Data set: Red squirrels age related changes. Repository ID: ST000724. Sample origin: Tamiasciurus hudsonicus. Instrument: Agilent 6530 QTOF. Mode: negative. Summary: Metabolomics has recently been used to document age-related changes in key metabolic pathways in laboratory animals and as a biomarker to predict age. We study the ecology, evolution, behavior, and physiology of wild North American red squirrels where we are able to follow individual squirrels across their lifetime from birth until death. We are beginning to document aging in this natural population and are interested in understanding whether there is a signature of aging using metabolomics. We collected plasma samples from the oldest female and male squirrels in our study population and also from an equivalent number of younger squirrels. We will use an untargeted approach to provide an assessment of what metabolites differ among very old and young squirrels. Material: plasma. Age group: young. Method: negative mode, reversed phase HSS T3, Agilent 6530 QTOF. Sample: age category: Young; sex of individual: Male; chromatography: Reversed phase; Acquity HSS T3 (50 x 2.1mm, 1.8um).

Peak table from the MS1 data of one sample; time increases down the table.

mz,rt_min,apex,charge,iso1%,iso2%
128.950,22.24,1.9e3,-,-,-
136.892,22.24,1.6e3,-,-,-
119.908,22.24,1.5e3,-,-,-
389.163,22.24,1.5e3,-,-,-
882.586,22.25,6.8e3,1,60,-
381.261,22.25,4.4e3,1,33,-
908.602,22.25,3.3e3,1,65,-
411.309,22.25,2.1e3,-,-,-
446.183,22.25,1.5e3,-,-,-
906.584,22.25,1.5e3,1,57,-
399.234,22.26,9.6e3,-,-,-
502.294,22.26,6.4e3,1,30,-
433.218,22.26,4.3e3,-,-,-
279.165,22.26,3.4e3,1,19,-
134.893,22.26,3.4e3,-,-,-
401.231,22.26,3.3e3,-,-,-
101.934,22.26,2.6e3,-,-,-
749.494,22.26,2.4e3,-,-,-
425.121,22.26,2.3e3,-,-,-
411.306,22.26,2.3e3,-,-,-
463.180,22.26,2.2e3,-,-,-
416.144,22.27,6.5e3,1,24,-
426.172,22.27,3.7e3,-,-,-
613.334,22.27,3.0e3,-,-,-
679.428,22.27,3.0e3,-,-,-
285.210,22.27,2.2e3,-,-,-
617.476,22.28,8.7e3,1,43,-
595.494,22.28,6.1e3,1,39,-
343.249,22.28,5.4e3,1,26,-
614.345,22.28,5.3e3,1,49,-
678.416,22.28,4.3e3,-,-,-
598.290,22.28,4.1e3,-,-,-
676.307,22.28,3.0e3,1,32,-
880.570,22.28,2.7e3,1,55,-
461.325,22.28,2.4e3,1,29,-
875.605,22.28,2.3e3,-,-,-
834.585,22.28,2.3e3,-,-,-
722.442,22.28,1.5e3,-,-,-
626.278,22.29,7.6e3,1,38,13
697.418,22.29,7.5e3,-,-,-
612.262,22.29,6.6e3,-,-,-
629.518,22.29,6.4e3,1,46,-
409.278,22.29,4.0e3,-,-,-
643.534,22.29,3.8e3,1,57,-
445.179,22.29,3.2e3,-,-,-
487.299,22.29,3.0e3,1,30,-
739.533,22.29,1.8e3,-,-,-
597.452,22.31,1.1e4,1,41,15
271.228,22.32,9.8e3,1,18,-
526.295,22.32,7.2e3,-,-,-
701.338,22.33,6.9e3,1,44,45
345.207,22.33,4.2e3,1,27,-
389.270,22.33,3.7e3,1,29,-
380.280,22.33,1.5e3,-,-,-
704.334,22.33,1.5e3,1,58,-
682.334,22.34,6.4e3,-,-,-
295.228,22.34,4.9e3,-,-,-
652.293,22.34,1.8e3,-,-,-
549.376,22.34,1.6e3,-,-,-
506.324,22.34,1.6e3,-,-,-
520.268,22.34,1.6e3,-,-,-
973.625,22.34,1.1e4,1,59,21
413.271,22.34,8.6e3,1,33,-
862.542,22.34,6.5e3,1,50,-
806.502,22.34,5.0e3,1,52,-
726.360,22.34,4.3e3,1,71,26
472.155,22.34,2.4e3,1,43,-
980.570,22.34,2.2e3,-,-,-
740.339,22.34,2.2e3,-,-,-
981.587,22.34,2.1e3,1,64,-
395.191,22.34,2.0e3,-,-,-
466.296,22.34,2.0e3,-,-,-
774.473,22.34,1.9e3,1,45,-
486.136,22.34,1.8e3,1,41,-
717.496,22.34,1.6e3,1,45,-
997.625,22.35,5.8e3,1,55,-
554.342,22.35,3.6e3,-,-,-
357.161,22.35,2.6e3,1,26,29
399.127,22.35,2.2e3,-,-,-
888.553,22.35,1.5e3,-,-,-
676.302,22.36,3.6e3,1,51,-
800.509,22.36,3.6e3,1,55,21
546.283,22.36,2.0e3,-,-,-
912.543,22.36,1.5e3,1,66,-
431.283,22.37,1.1e4,-,-,-
658.333,22.37,6.9e3,1,34,-
423.311,22.37,6.5e3,1,27,-
365.267,22.37,4.5e3,1,24,-
385.296,22.37,4.3e3,-,-,-
676.299,22.37,4.1e3,1,45,-
460.285,22.37,3.9e3,-,-,-
598.292,22.37,2.5e3,-,-,-
428.132,22.37,2.4e3,-,-,-
856.518,22.37,2.2e3,1,83,-
850.529,22.37,2.1e3,1,61,-
393.278,22.37,1.9e3,-,-,-
648.304,22.37,1.9e3,-,-,-
379.157,22.37,1.7e3,-,-,-
409.303,22.38,4.0e3,-,-,-
313.272,22.38,2.6e3,-,-,-
868.548,22.38,2.5e3,1,62,-
578.347,22.38,2.5e3,-,-,-
447.309,22.38,2.4e3,-,-,-
670.397,22.38,2.1e3,-,-,-
248.963,22.38,2.0e3,-,-,-
662.278,22.38,1.9e3,-,-,-
604.317,22.39,1.0e4,-,-,-
564.331,22.39,6.4e3,1,41,-
381.260,22.39,4.7e3,1,31,47
606.318,22.39,4.2e3,-,-,-
375.254,22.39,2.9e3,1,29,-
369.244,22.39,2.4e3,-,-,-
174.956,22.39,2.1e3,-,-,-
880.520,22.39,1.5e3,1,76,-
547.362,22.39,1.5e3,-,-,-
323.255,22.39,1.5e3,-,-,-
239.201,22.39,7.1e3,1,17,-
341.270,22.39,6.7e3,1,29,-
144.923,22.39,6.6e3,1,18,17
373.166,22.39,4.6e3,-,-,-
550.356,22.39,3.9e3,-,-,-
407.280,22.39,2.8e3,1,26,-
241.217,22.39,2.4e3,-,-,-
275.192,22.39,2.1e3,-,-,-
163.897,22.39,1.5e3,-,-,-
378.275,22.40,8.5e3,-,-,-
624.307,22.40,3.9e3,-,-,-
129.936,22.40,2.1e3,-,-,-
173.927,22.40,2.0e3,-,-,-
826.527,22.41,7.3e3,1,48,21
652.293,22.41,6.6e3,1,42,16
638.278,22.41,4.5e3,-,-,-
827.527,22.41,3.1e3,1,49,-
393.287,22.41,2.3e3,-,-,-
467.327,22.44,2.0e3,-,-,-
421.205,22.44,1.9e3,-,-,-
400.215,22.44,9.2e3,-,-,-
281.248,22.44,2.3e3,-,-,-
395.188,22.44,1.8e3,-,-,-
957.596,22.45,7.0e3,1,56,21
906.587,22.45,3.8e3,1,56,18
904.628,22.45,1.8e3,-,-,-
546.283,22.46,9.8e3,1,33,-
492.312,22.46,3.0e3,-,-,-
578.221,22.46,2.8e3,1,42,25
409.297,22.46,2.2e3,-,-,-
647.504,22.46,1.9e3,-,-,-
437.327,22.46,1.7e3,1,33,-
297.243,22.47,9.2e3,1,21,-
389.264,22.47,3.7e3,-,-,-
603.500,22.47,2.5e3,-,-,-
652.406,22.47,2.3e3,-,-,-
696.306,22.47,2.2e3,-,-,-
822.562,22.47,1.8e3,1,51,-
339.215,22.48,7.9e3,-,-,-
832.517,22.48,6.3e3,1,49,-
792.574,22.48,5.6e3,1,53,19
702.321,22.48,4.8e3,1,36,-
354.151,22.48,4.2e3,-,-,-
307.193,22.48,3.8e3,-,-,-
373.166,22.48,2.4e3,-,-,-
355.154,22.48,1.7e3,-,-,-
770.312,22.48,1.6e3,-,-,-
624.307,22.49,4.8e3,-,-,-
457.294,22.49,2.4e3,1,31,-
251.201,22.49,2.3e3,-,-,-
504.309,22.49,1.9e3,-,-,-
625.321,22.49,1.9e3,-,-,-
649.412,22.49,1.6e3,-,-,-
560.324,22.49,1.5e3,-,-,-
692.297,22.49,1.5e3,-,-,-
327.127,22.49,1.0e4,-,-,-
524.335,22.49,9.0e3,1,37,-
748.548,22.49,8.0e3,1,44,-
886.554,22.49,7.8e3,1,36,-
582.358,22.49,6.0e3,1,45,16
356.131,22.49,5.3e3,-,-,-
313.169,22.49,5.2e3,-,-,-
346.101,22.49,5.2e3,-,-,-
375.133,22.49,3.8e3,1,24,53
801.444,22.49,3.7e3,1,45,42
328.135,22.49,3.2e3,-,-,-
363.175,22.49,3.1e3,-,-,-
811.473,22.49,2.9e3,1,57,-
816.537,22.49,2.8e3,1,59,-
285.161,22.49,2.8e3,-,-,-
348.100,22.49,2.2e3,-,-,-
414.138,22.49,2.0e3,-,-,-
353.200,22.49,2.0e3,-,-,-
593.274,22.49,1.8e3,-,-,-
365.106,22.49,1.7e3,-,-,-
596.342,22.49,1.6e3,-,-,-
248.960,22.49,1.6e3,-,-,-
520.272,22.49,1.5e3,-,-,-
548.324,22.49,1.5e3,-,-,-
538.333,22.50,6.6e3,1,55,-
573.492,22.50,5.6e3,1,38,-
559.475,22.50,5.2e3,1,40,-
379.274,22.50,4.3e3,1,27,-
564.331,22.50,3.9e3,1,39,-
606.336,22.50,2.9e3,-,-,-
457.287,22.50,2.2e3,-,-,-
323.179,22.50,1.8e3,-,-,-
608.337,22.50,1.7e3,-,-,-
455.407,22.50,1.5e3,-,-,-
607.350,22.50,1.5e3,-,-,-
581.478,22.51,7.3e3,1,55,-
736.549,22.51,5.6e3,1,40,-
355.284,22.51,4.6e3,1,27,-
400.158,22.51,4.0e3,-,-,-
528.311,22.51,3.3e3,1,34,-
435.311,22.51,2.7e3,-,-,-
987.641,22.51,2.5e3,1,58,-
134.864,22.51,1.5e3,-,-,-
491.347,22.51,1.5e3,-,-,-
862.556,22.52,5.9e3,1,50,-
820.518,22.52,5.3e3,1,53,-
640.294,22.52,4.2e3,-,-,-
690.323,22.52,4.2e3,1,35,-
494.325,22.52,3.9e3,1,37,-
626.281,22.52,3.7e3,-,-,-
363.253,22.53,5.8e3,1,25,-
850.616,22.53,5.1e3,1,48,-
612.307,22.53,4.1e3,-,-,-
975.644,22.53,2.7e3,-,-,-
924.632,22.53,2.3e3,1,63,-
439.336,22.53,2.2e3,1,47,-
174.956,22.53,2.0e3,-,-,-
265.130,22.53,1.7e3,-,-,-
843.453,22.54,1.1e4,1,46,52
403.309,22.54,9.2e3,1,25,44
853.482,22.54,8.9e3,-,-,-
369.227,22.54,4.6e3,-,-,-
900.629,22.54,2.2e3,1,59,-
810.562,22.54,2.1e3,-,-,-
414.337,22.54,2.0e3,-,-,-
534.284,22.54,1.6e3,-,-,-
337.155,22.54,6.6e3,-,-,-
381.260,22.54,6.1e3,1,32,44
786.564,22.54,3.1e3,1,56,-
939.430,22.54,3.0e3,-,-,-
489.316,22.54,2.1e3,-,-,-
303.231,22.54,1.7e3,-,-,-
325.274,22.55,5.6e3,1,32,-
665.412,22.55,4.4e3,1,45,27
516.322,22.55,4.1e3,1,35,-
459.311,22.55,3.8e3,-,-,-
413.263,22.55,3.6e3,1,36,-
693.407,22.55,2.8e3,1,56,-
128.950,22.55,1.5e3,-,-,-
660.354,22.56,7.5e3,-,-,-
438.302,22.56,5.7e3,-,-,-
425.150,22.56,4.9e3,-,-,-
655.386,22.56,3.7e3,1,40,-
858.533,22.56,3.0e3,1,59,-
650.329,22.56,2.2e3,-,-,-
938.644,22.56,2.1e3,-,-,-
728.346,22.56,1.8e3,-,-,-
678.313,22.56,1.8e3,-,-,-
406.144,22.57,4.3e3,-,-,-
134.893,22.57,3.5e3,-,-,-
379.155,22.57,3.2e3,1,30,-
353.203,22.57,1.9e3,-,-,-
758.571,22.57,1.9e3,-,-,-
826.576,22.57,1.7e3,-,-,-
897.631,22.57,1.6e3,-,-,-
313.187,22.58,9.4e3,-,-,-
638.364,22.58,6.7e3,-,-,-
335.177,22.58,6.6e3,1,21,-
396.117,22.58,5.6e3,1,35,39
413.194,22.58,5.3e3,-,-,-
657.372,22.58,5.0e3,-,-,-
639.376,22.58,4.3e3,-,-,-
406.147,22.58,4.2e3,-,-,-
265.217,22.58,4.0e3,1,22,-
645.410,22.58,3.0e3,-,-,-
439.329,22.58,2.9e3,1,30,-
798.564,22.58,2.9e3,1,49,-
315.192,22.58,2.8e3,-,-,-
415.121,22.58,2.5e3,-,-,-
481.181,22.58,2.2e3,-,-,-
419.303,22.58,2.1e3,-,-,-
403.160,22.58,1.9e3,-,-,-
417.121,22.58,1.8e3,-,-,-
338.272,22.58,1.7e3,-,-,-
392.168,22.58,1.7e3,-,-,-
409.284,22.58,1.5e3,-,-,-
623.506,22.59,1.0e4,1,44,19
682.392,22.59,8.2e3,-,-,-
449.326,22.59,6.5e3,1,33,-
889.584,22.59,4.3e3,1,55,63
407.164,22.59,3.3e3,-,-,-
914.615,22.59,2.4e3,-,-,-
464.154,22.59,2.2e3,-,-,-
425.325,22.59,2.2e3,-,-,-
550.351,22.59,1.8e3,1,54,-
68.996,22.59,1.8e3,-,-,-
248.960,22.59,1.6e3,-,-,-
450.172,22.59,6.3e3,1,36,-
654.314,22.59,4.9e3,-,-,-
869.572,22.59,2.1e3,-,-,-
696.373,22.59,1.9e3,-,-,-
179.055,22.59,1.7e3,-,-,-
217.952,22.59,1.6e3,-,-,-
834.531,22.60,6.1e3,1,55,-
297.243,22.60,5.3e3,-,-,-
704.339,22.60,5.3e3,-,-,-
626.321,22.60,4.9e3,1,35,43
508.341,22.60,4.2e3,-,-,-
985.661,22.60,2.2e3,-,-,-
491.364,22.60,1.6e3,-,-,-
580.362,22.61,1.0e4,1,34,-
776.580,22.61,8.7e3,-,-,-
599.507,22.61,5.4e3,1,42,-
585.491,22.61,4.1e3,1,53,-
426.170,22.61,3.7e3,-,-,-
548.297,22.61,2.7e3,-,-,-
322.205,22.61,2.6e3,-,-,-
635.383,22.61,2.6e3,-,-,-
382.145,22.61,2.0e3,-,-,-
939.635,22.61,2.0e3,-,-,-
440.150,22.61,2.0e3,-,-,-
354.150,22.61,1.7e3,-,-,-
648.359,22.61,1.6e3,-,-,-
403.146,22.61,1.6e3,-,-,-
299.224,22.62,6.2e3,1,21,-
707.419,22.62,5.2e3,1,47,-
353.142,22.62,4.2e3,-,-,-
865.583,22.62,2.2e3,-,-,-
651.421,22.62,1.8e3,-,-,-
936.663,22.62,1.6e3,-,-,-
289.195,22.62,1.6e3,-,-,-
372.118,22.62,1.6e3,-,-,-
913.583,22.63,4.0e3,1,67,-
397.211,22.63,4.0e3,-,-,-
892.573,22.63,3.8e3,1,52,-
492.323,22.63,2.1e3,1,42,-
325.186,22.63,1.8e3,-,-,-
451.341,22.64,8.5e3,1,31,-
542.339,22.64,6.5e3,1,33,-
697.393,22.64,6.4e3,-,-,-
699.391,22.64,2.9e3,-,-,-
706.382,22.64,2.5e3,-,-,-
473.324,22.64,2.3e3,-,-,-
901.622,22.64,1.5e3,-,-,-
808.587,22.64,1.0e4,-,-,-
241.217,22.64,5.1e3,-,-,-
793.372,22.64,3.5e3,-,-,-
635.491,22.64,3.3e3,-,-,-
449.148,22.64,1.9e3,-,-,-
411.224,22.64,1.7e3,-,-,-
505.182,22.64,1.6e3,-,-,-
116.929,22.65,1.0e4,-,-,-
134.892,22.65,4.2e3,-,-,-
474.329,22.68,1.1e4,-,-,-
488.316,22.68,6.4e3,-,-,-
967.000,22.68,4.7e3,1,53,-
708.650,22.68,2.1e3,-,-,-
241.217,22.71,1.0e4,1,22,-
508.342,22.71,8.0e3,1,35,-
804.517,22.71,3.7e3,1,47,25
640.294,22.71,2.4e3,-,-,-
287.222,22.71,1.6e3,-,-,-
892.569,22.72,6.5e3,1,55,-
654.309,22.72,4.9e3,1,46,-
548.298,22.72,3.4e3,1,31,-
834.535,22.72,2.4e3,1,60,-
651.441,22.73,8.0e3,-,-,-
850.595,22.73,6.9e3,1,60,-
733.410,22.73,3.8e3,-,-,-
991.639,22.73,3.5e3,1,66,-
626.323,22.73,3.2e3,-,-,-
628.320,22.73,1.5e3,-,-,-
710.420,22.74,8.1e3,-,-,-
395.224,22.74,8.0e3,-,-,-
666.399,22.74,7.0e3,-,-,-
653.452,22.74,5.7e3,-,-,-
943.631,22.74,5.7e3,1,73,-
403.158,22.74,4.9e3,-,-,-
942.637,22.74,4.1e3,-,-,-
735.430,22.74,3.0e3,-,-,-
476.186,22.74,3.0e3,1,48,-
359.179,22.74,2.2e3,-,-,-
363.208,22.74,1.1e4,1,26,34
603.438,22.74,1.0e4,-,-,-
919.630,22.74,7.2e3,-,-,-
361.191,22.74,7.1e3,1,28,-
870.584,22.74,5.9e3,1,46,-
455.335,22.74,4.3e3,-,-,-
664.387,22.74,4.2e3,-,-,-
422.132,22.74,4.0e3,-,-,-
917.621,22.74,3.7e3,-,-,-
665.401,22.74,3.0e3,-,-,-
439.208,22.74,2.9e3,-,-,-
668.407,22.74,2.3e3,-,-,-
697.425,22.74,2.0e3,-,-,-
671.427,22.74,2.0e3,-,-,-
397.207,22.75,9.9e3,-,-,-
910.617,22.75,3.1e3,1,71,-
852.606,22.75,3.0e3,-,-,-
